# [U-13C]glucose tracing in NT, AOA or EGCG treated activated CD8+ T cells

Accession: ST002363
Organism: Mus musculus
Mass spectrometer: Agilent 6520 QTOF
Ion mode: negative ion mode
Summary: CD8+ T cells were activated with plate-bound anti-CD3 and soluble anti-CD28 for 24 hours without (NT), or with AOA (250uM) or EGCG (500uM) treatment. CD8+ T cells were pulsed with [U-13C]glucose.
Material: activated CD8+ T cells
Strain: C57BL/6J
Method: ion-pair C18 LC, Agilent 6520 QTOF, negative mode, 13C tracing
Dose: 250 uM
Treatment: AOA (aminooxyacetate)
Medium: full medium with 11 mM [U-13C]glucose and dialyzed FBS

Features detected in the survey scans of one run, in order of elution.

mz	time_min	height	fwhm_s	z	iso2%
71.014	3.66	1.3e3	9	-	-
491.014	3.66	1.6e3	30	-	-
173.020	3.66	1.5e3	2	-	-
264.010	3.66	1.5e3	10	-	-
319.006	3.67	2.0e3	10	-	-
415.013	3.67	1.7e3	28	-	-
403.010	3.67	1.6e3	19	-	-
577.024	3.67	1.3e3	8	-	-
267.008	3.67	3.5e3	14	-	-
301.008	3.67	2.1e3	14	-	-
371.013	3.67	1.4e3	3	-	-
180.999	3.67	1.4e3	1	-	-
469.018	3.68	1.7e3	2	-	-
373.006	3.68	2.7e3	64	1	-
235.001	3.68	2.6e3	13	1	-
445.014	3.68	1.8e3	10	-	-
515.016	3.68	1.4e3	19	-	-
509.023	3.68	1.4e3	4	-	-
379.002	3.68	2.0e3	6	-	-
447.016	3.68	1.8e3	16	-	-
313.010	3.68	1.5e3	5	-	-
210.997	3.68	1.3e3	8	-	-
369.010	3.69	1.9e3	19	-	-
397.010	3.69	1.8e3	26	-	-
427.014	3.69	1.7e3	15	-	-
443.016	3.69	1.5e3	2	-	-
283.003	3.69	1.4e3	2	-	-
403.005	3.69	1.5e3	2	-	-
371.008	3.69	1.5e3	3	-	-
311.007	3.69	1.4e3	9	-	-
207.007	3.69	1.2e3	3	-	-
483.019	3.69	1.2e3	2	-	-
481.008	3.70	2.2e3	2	-	-
333.013	3.70	1.7e3	3	-	-
425.011	3.70	1.6e3	36	-	-
377.014	3.70	1.5e3	2	-	-
331.007	3.70	2.1e3	10	-	-
263.001	3.70	1.8e3	2	-	-
463.014	3.70	1.8e3	4	-	-
527.022	3.70	1.5e3	10	-	-
551.026	3.71	1.2e3	2	-	-
557.018	3.71	1.2e3	14	-	-
279.059	3.71	2.8e3	1	-	-
501.018	3.71	1.4e3	13	-	-
315.008	3.72	1.5e3	1	-	-
223.006	3.72	1.5e3	2	-	-
205.007	3.72	1.3e3	4	-	-
160.060	3.72	1.2e3	7	-	-
339.007	3.72	2.1e3	21	-	-
489.012	3.72	1.5e3	7	-	-
264.009	3.72	1.2e3	4	-	-
183.065	3.72	2.1e3	3	-	-
441.016	3.72	1.5e3	1	1	-
511.016	3.72	1.5e3	20	-	-
569.022	3.72	1.4e3	6	-	-
255.006	3.72	1.3e3	1	-	-
228.999	3.72	1.3e3	2	-	-
423.008	3.73	1.9e3	5	-	-
337.012	3.73	1.9e3	3	-	-
469.015	3.73	1.8e3	8	-	-
391.001	3.73	1.7e3	2	-	-
527.019	3.73	1.3e3	3	-	-
219.000	3.73	1.9e3	3	-	-
453.011	3.73	1.8e3	24	-	-
493.015	3.73	1.5e3	21	-	-
381.015	3.74	2.4e3	2	-	-
455.010	3.74	2.0e3	8	-	-
483.016	3.74	1.7e3	4	-	-
217.014	3.74	1.6e3	2	-	-
521.016	3.74	1.4e3	1	-	-
131.033	3.74	1.4e3	9	-	-
220.994	3.74	2.4e3	8	-	-
439.013	3.74	1.8e3	22	-	-
303.003	3.74	1.8e3	1	-	-
289.006	3.74	1.7e3	5	-	-
429.012	3.74	1.5e3	21	-	-
377.008	3.74	1.5e3	2	-	-
421.010	3.75	1.8e3	2	-	-
411.011	3.75	1.7e3	8	-	-
389.008	3.75	1.7e3	11	-	-
529.018	3.75	1.3e3	6	-	-
143.034	3.75	3.0e3	3	-	-
543.019	3.75	1.3e3	3	-	-
367.006	3.76	2.5e3	40	-	-
337.012	3.76	2.1e3	4	-	-
351.010	3.76	2.0e3	2	-	-
505.015	3.76	1.6e3	25	-	-
471.020	3.76	1.4e3	4	-	-
188.984	3.77	4.3e3	14	-	-
311.016	3.77	3.4e3	5	-	-
489.015	3.77	1.5e3	7	-	-
537.016	3.77	1.4e3	20	-	-
153.001	3.77	3.4e3	10	-	-
185.007	3.77	2.7e3	28	-	-
241.005	3.77	2.6e3	2	-	-
283.111	3.77	2.4e3	3	-	-
231.003	3.77	1.7e3	4	-	-
247.006	3.77	1.5e3	1	-	-
234.063	3.77	1.5e3	3	-	-
212.999	3.77	1.3e3	6	-	-
220.992	3.77	4.0e3	7	-	-
305.011	3.77	2.1e3	8	-	-
379.006	3.77	2.1e3	13	-	-
413.015	3.77	2.0e3	15	1	-
326.185	3.77	1.8e3	1	-	-
347.009	3.77	1.7e3	5	-	-
237.003	3.77	1.6e3	7	-	-
453.011	3.77	1.6e3	7	-	-
159.044	3.78	2.8e3	5	-	-
325.005	3.78	1.6e3	3	-	-
353.003	3.78	1.6e3	6	-	-
485.014	3.78	1.5e3	11	-	-
349.009	3.78	2.5e3	19	-	-
255.002	3.78	1.8e3	2	-	-
329.008	3.78	1.6e3	9	-	-
515.018	3.78	1.3e3	4	-	-
275.093	3.78	1.3e3	7	-	-
193.002	3.78	1.3e3	4	-	-
417.008	3.79	2.2e3	38	-	-
269.002	3.79	2.0e3	6	-	-
495.019	3.79	1.7e3	41	-	-
216.050	3.79	1.3e3	3	-	-
441.011	3.79	1.6e3	14	-	-
581.008	3.79	1.4e3	18	-	-
159.045	3.79	2.4e3	2	-	-
351.005	3.79	2.2e3	6	1	74
219.004	3.79	1.9e3	3	-	-
251.004	3.79	1.8e3	11	-	-
499.014	3.79	1.6e3	13	-	-
263.003	3.79	1.6e3	5	-	-
271.011	3.79	1.5e3	5	-	-
507.018	3.79	1.4e3	10	-	-
281.006	3.80	1.9e3	3	-	-
377.011	3.80	1.7e3	8	-	-
315.009	3.80	1.7e3	15	-	-
577.023	3.80	1.2e3	26	-	-
295.007	3.80	1.8e3	12	-	-
265.003	3.80	1.7e3	25	-	-
171.044	3.80	1.6e3	2	-	-
509.016	3.80	1.6e3	10	-	-
213.003	3.80	1.3e3	6	-	-
207.008	3.80	1.3e3	4	-	-
226.008	3.80	1.3e3	13	-	-
387.013	3.81	1.9e3	13	-	-
445.015	3.81	1.8e3	5	-	-
149.033	3.81	1.7e3	18	-	-
255.006	3.81	1.7e3	3	-	-
427.012	3.81	1.6e3	8	-	-
135.011	3.81	1.4e3	4	-	-
162.062	3.81	1.3e3	2	-	-
202.999	3.81	3.9e3	18	-	-
299.014	3.81	2.5e3	14	-	-
217.017	3.81	2.3e3	5	-	-
327.003	3.81	1.9e3	4	-	-
180.998	3.81	1.7e3	6	-	-
429.014	3.81	1.7e3	14	-	-
313.013	3.81	1.6e3	2	-	-
365.011	3.81	1.5e3	15	-	-
479.016	3.81	1.5e3	27	-	-
527.021	3.81	1.4e3	3	-	-
519.020	3.81	1.4e3	21	-	-
189.036	3.81	2.0e3	12	-	-
116.927	3.81	2.0e3	30	-	-
455.014	3.81	1.8e3	6	-	-
395.013	3.81	1.8e3	3	-	-
191.012	3.81	1.6e3	5	-	-
461.012	3.81	1.5e3	6	-	-
473.017	3.81	1.5e3	2	-	-
140.992	3.81	1.5e3	2	-	-
267.009	3.82	3.2e3	19	-	-
296.996	3.82	2.6e3	8	-	-
273.013	3.82	2.4e3	24	-	-
351.009	3.82	2.1e3	11	-	-
257.003	3.82	1.6e3	5	-	-
229.006	3.82	1.4e3	12	-	-
515.017	3.82	1.3e3	14	-	-
172.042	3.82	3.9e3	16	-	-
188.986	3.82	3.1e3	9	-	-
114.999	3.82	2.7e3	3	-	-
303.002	3.82	2.0e3	6	-	-
423.011	3.82	1.9e3	16	-	-
247.001	3.82	1.8e3	6	-	-
223.011	3.82	1.8e3	13	-	-
409.010	3.82	1.7e3	29	-	-
517.015	3.82	1.5e3	16	-	-
244.101	3.82	1.4e3	3	-	-
117.007	3.83	4.1e3	20	-	-
89.005	3.83	3.3e3	19	-	-
332.097	3.83	3.3e3	11	-	-
252.998	3.83	3.0e3	7	-	-
59.014	3.83	2.9e3	11	-	-
244.996	3.83	2.4e3	5	-	-
323.009	3.83	2.4e3	11	-	-
269.002	3.83	2.0e3	5	-	-
473.013	3.83	1.9e3	28	-	-
134.865	3.83	1.7e3	6	-	-
255.012	3.83	1.7e3	4	-	-
409.014	3.83	1.6e3	3	-	-
179.031	3.83	1.5e3	2	-	-
241.008	3.83	2.6e3	15	-	-
349.008	3.83	2.6e3	2	-	-
162.999	3.83	2.6e3	13	-	-
347.006	3.83	2.0e3	5	-	-
319.004	3.83	1.9e3	6	-	-
313.008	3.83	1.7e3	2	-	-
193.005	3.83	1.6e3	3	-	-
331.010	3.83	2.3e3	10	-	-
391.003	3.83	2.1e3	67	-	-
477.020	3.83	1.8e3	21	-	-
327.008	3.83	1.6e3	4	-	-
545.019	3.83	1.6e3	23	-	-
173.025	3.83	1.6e3	2	-	-
421.013	3.83	1.6e3	4	-	-
238.997	3.83	1.5e3	8	-	-
235.003	3.84	4.2e3	23	-	-
254.079	3.84	2.8e3	4	-	-
321.007	3.84	1.9e3	21	-	-
363.011	3.84	1.7e3	3	-	-
407.009	3.84	1.6e3	20	-	-
487.012	3.84	1.5e3	1	-	-
116.003	3.84	1.4e3	11	-	-
200.997	3.84	1.3e3	7	-	-
182.995	3.84	1.9e3	4	-	-
289.010	3.84	1.8e3	6	-	-
353.007	3.84	1.7e3	6	-	-
459.016	3.84	1.6e3	21	-	-
501.019	3.84	1.6e3	15	-	-
537.021	3.84	1.3e3	10	-	-
565.023	3.84	1.2e3	5	-	-
381.011	3.85	2.6e3	35	-	-
203.050	3.85	2.2e3	13	-	-
345.006	3.85	1.9e3	12	-	-
375.009	3.85	1.7e3	1	-	-
533.019	3.85	1.6e3	24	-	-
443.011	3.85	1.5e3	20	-	-
244.097	3.85	1.4e3	2	-	-
271.006	3.85	1.4e3	7	-	-
569.020	3.85	1.3e3	15	-	-
337.013	3.85	2.0e3	3	-	-
415.013	3.85	1.7e3	6	-	-
233.032	3.85	1.4e3	3	-	-
207.007	3.85	1.3e3	7	-	-
539.019	3.85	1.3e3	11	-	-
561.021	3.85	1.2e3	9	-	-
333.009	3.85	2.2e3	7	-	-
385.005	3.85	2.0e3	32	-	-
413.015	3.85	1.9e3	19	-	-
263.008	3.85	1.7e3	7	-	-
371.010	3.85	1.6e3	10	-	-
461.017	3.85	1.5e3	8	-	-
529.014	3.85	1.4e3	6	-	-
525.020	3.85	1.3e3	29	-	-
216.051	3.85	1.2e3	3	-	-
220.997	3.86	2.2e3	8	-	-
247.059	3.86	1.2e3	4	-	-
375.006	3.86	1.7e3	2	-	-
171.041	3.86	1.6e3	5	-	-
485.012	3.86	1.3e3	18	-	-
449.011	3.87	2.1e3	39	-	-
321.011	3.87	1.7e3	3	-	-
325.005	3.87	1.7e3	7	-	-
295.002	3.87	1.5e3	2	-	-
121.028	3.87	1.4e3	10	-	-
493.015	3.87	1.4e3	11	-	-
237.005	3.87	1.4e3	6	-	-
140.988	3.87	1.4e3	8	-	-
553.019	3.87	1.3e3	16	-	-
551.021	3.87	1.3e3	18	-	-
216.045	3.87	1.3e3	2	-	-
527.026	3.87	1.4e3	2	-	-
363.016	3.87	1.8e3	14	-	-
465.016	3.87	1.6e3	8	-	-
313.011	3.87	1.6e3	3	-	-
487.017	3.87	1.5e3	1	-	-
182.997	3.87	1.5e3	2	-	-
189.037	3.88	2.5e3	4	-	-
218.999	3.88	1.8e3	5	-	-
517.009	3.88	1.3e3	3	-	-
343.007	3.88	1.7e3	3	-	-
305.013	3.88	1.7e3	14	-	-
353.001	3.88	1.6e3	3	-	-
175.018	3.88	1.5e3	3	-	-
234.060	3.89	1.9e3	9	-	-
281.007	3.89	1.6e3	8	-	-
483.017	3.89	1.5e3	8	-	-
345.012	3.89	1.4e3	2	-	-
579.018	3.89	1.3e3	4	-	-
293.005	3.89	1.3e3	8	-	-
443.017	3.89	1.2e3	3	-	-
231.000	3.89	1.4e3	1	-	-
535.017	3.89	1.4e3	39	-	-
453.011	3.89	1.4e3	11	-	-
149.032	3.89	1.2e3	3	-	-
251.003	3.90	1.9e3	4	-	-
435.007	3.90	1.8e3	10	-	-
427.017	3.90	1.5e3	12	-	-
531.011	3.90	1.9e3	33	1	-
283.009	3.90	1.8e3	9	-	-
475.013	3.90	1.6e3	8	-	-
393.007	3.90	1.6e3	5	-	-
193.010	3.90	1.6e3	6	-	-
287.011	3.90	1.3e3	1	-	-
529.022	3.90	1.2e3	11	-	-
268.999	3.91	2.2e3	3	-	-
395.012	3.91	2.0e3	2	-	-
375.008	3.91	1.9e3	5	-	-
371.009	3.91	1.3e3	5	-	-
523.017	3.91	1.3e3	8	-	-
251.008	3.91	1.6e3	3	-	-
144.999	3.92	4.3e3	7	-	-
463.017	3.92	1.9e3	24	-	-
423.014	3.92	1.7e3	3	-	-
365.013	3.92	1.7e3	13	-	-
182.995	3.92	1.5e3	8	-	-
455.107	3.92	1.5e3	1	-	-
511.018	3.92	1.4e3	8	-	-
159.017	3.92	1.3e3	2	-	-
583.025	3.92	1.2e3	17	-	-
301.005	3.92	2.2e3	12	-	-
164.012	3.92	2.1e3	12	-	-
170.996	3.92	2.1e3	1	-	-
379.007	3.92	1.9e3	4	-	-
469.017	3.92	1.7e3	20	-	-
527.020	3.92	1.7e3	17	-	-
455.014	3.92	1.6e3	7	-	-
537.015	3.92	1.4e3	2	-	-
252.998	3.92	2.3e3	14	-	-
263.003	3.92	1.4e3	2	-	-
471.010	3.92	1.4e3	5	-	-
389.012	3.92	1.3e3	1	-	-
253.001	3.93	2.5e3	3	-	-
395.004	3.93	2.0e3	1	-	-
377.011	3.93	1.5e3	12	-	-
403.014	3.93	1.4e3	2	-	-
573.022	3.93	1.3e3	19	-	-
513.019	3.93	1.7e3	25	-	-
447.012	3.93	1.5e3	4	-	-
487.016	3.93	1.5e3	10	-	-
403.009	3.93	1.4e3	17	-	-
251.005	3.94	1.7e3	2	-	-
170.992	3.94	1.6e3	2	-	-
287.006	3.94	1.6e3	2	-	-
327.007	3.94	1.6e3	9	-	-
595.020	3.94	1.4e3	25	-	-
261.078	3.94	2.2e3	3	-	-
134.867	3.94	1.7e3	7	-	-
343.008	3.94	1.7e3	9	-	-
457.014	3.94	1.5e3	13	-	-
443.015	3.94	1.5e3	9	-	-
497.018	3.94	1.4e3	13	-	-
491.020	3.94	1.3e3	4	-	-
471.016	3.94	1.3e3	7	1	-
453.016	3.94	1.2e3	2	-	-
296.994	3.94	2.6e3	5	-	-
481.012	3.94	2.1e3	24	-	-
337.011	3.94	1.8e3	9	-	-
545.022	3.94	1.4e3	3	-	-
547.018	3.94	1.3e3	12	-	-
407.008	3.94	1.3e3	2	-	-
389.011	3.94	1.3e3	5	-	-
180.998	3.94	1.3e3	6	-	-
459.023	3.94	1.3e3	2	-	-
255.011	3.94	1.2e3	3	-	-
131.037	3.95	1.5e3	11	-	-
559.020	3.95	1.4e3	13	-	-
421.010	3.95	1.4e3	5	-	-
549.018	3.95	1.3e3	4	-	-
497.022	3.95	1.3e3	2	-	-
551.025	3.95	1.3e3	2	-	-
219.069	3.95	3.7e3	3	-	-
317.007	3.95	3.2e3	33	-	-
246.066	3.95	3.0e3	5	-	-
307.004	3.95	2.0e3	11	-	-
357.007	3.95	1.8e3	13	-	-
515.022	3.95	1.4e3	5	-	-
228.066	3.95	1.4e3	2	-	-
285.002	3.96	3.4e3	34	1	-
175.026	3.96	2.7e3	4	-	-
427.011	3.96	1.6e3	3	-	-
563.019	3.96	1.4e3	28	-	-
507.017	3.96	1.3e3	13	-	-
159.022	3.96	1.3e3	5	-	-
605.027	3.96	1.3e3	8	-	-
335.002	3.96	2.7e3	39	-	-
203.039	3.96	1.8e3	2	-	-
353.004	3.96	1.8e3	7	-	-
363.011	3.96	1.8e3	3	-	-
217.020	3.96	1.8e3	1	-	-
369.006	3.96	1.6e3	3	-	-
433.010	3.96	1.6e3	4	-	-
188.990	3.96	1.5e3	6	-	-
276.997	3.96	2.3e3	3	-	-
395.012	3.96	1.7e3	2	-	-
191.068	3.96	1.7e3	3	-	-
173.008	3.96	1.5e3	6	-	-
218.994	3.96	1.5e3	1	-	-
263.007	3.96	1.4e3	4	-	-
483.019	3.96	1.3e3	13	-	-
347.006	3.96	1.3e3	3	-	-
399.011	3.97	2.6e3	36	-	-
